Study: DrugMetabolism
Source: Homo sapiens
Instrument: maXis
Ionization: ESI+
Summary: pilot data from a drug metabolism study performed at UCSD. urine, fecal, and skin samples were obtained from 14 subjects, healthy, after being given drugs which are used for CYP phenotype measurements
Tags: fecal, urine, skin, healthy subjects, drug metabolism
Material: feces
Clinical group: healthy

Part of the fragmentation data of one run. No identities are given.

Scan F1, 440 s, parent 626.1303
intense, >30%: 623.0314
moderate, 5-30%: 541.0115,622.0295,624.0359
faint, <5%: 117.0880,137.1051,159.1339,166.1249,212.9151,245.9348,247.9309,249.9304,267.9367,268.9329,269.9329,288.9345,289.9386,290.9211,351.9605,373.9619,394.9706,477.9838,478.9935,559.0148

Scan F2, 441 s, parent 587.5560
intense, >30%: 587.5532
moderate, 5-30%: 97.0622,117.0908,123.1141,183.0683,192.9259,217.1308,221.1543,225.0008,268.2778,269.9376,277.1032,280.2978,310.0869,331.7615,337.0892,351.0220,362.2860,371.9739,386.2215,397.0824,430.1971,469.7817,480.7632,558.0184,566.5631,585.4595,585.5555

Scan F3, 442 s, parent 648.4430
intense, >30%: 337.1045,648.4398
moderate, 5-30%: 87.0412,99.0750,157.1106,173.0031,175.1311,176.1363,213.1182,233.1734,247.8302,248.1589,291.2260,315.0244,338.1085,380.7660,505.3241,591.3561
faint, <5%: 81.0259,117.0881,163.1003,204.1519,273.1821,357.1866,368.3849,410.7635,487.3258,572.8558

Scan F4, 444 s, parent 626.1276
intense, >30%: 623.0310
moderate, 5-30%: 117.0869,175.1308,622.0308,624.0302
faint, <5%: 108.0820,137.1051,166.1240,243.9338,245.9357,274.9299,288.9342,289.9428,291.9333,331.9549,478.9892,541.0117,559.0108

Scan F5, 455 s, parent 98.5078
intense, >30%: 87.0001,96.0047
moderate, 5-30%: 77.9991,87.9965,89.9360,97.0054

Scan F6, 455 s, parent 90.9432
intense, >30%: 78.9950,86.9982,88.0004
moderate, 5-30%: 75.9210,77.9949,88.9977,90.9428

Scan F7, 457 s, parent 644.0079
intense, >30%: 644.0087
moderate, 5-30%: 105.0294,250.9361,263.7905,437.7236,456.2109,470.6977,474.7086,474.9976,481.1989,503.3271,528.7374,545.0912,548.8479,551.6926,560.1146,563.1347,563.7214,568.7094,569.3743,570.6413,579.9302,580.4454,589.6694,590.9780,610.0919,612.2183,635.9568
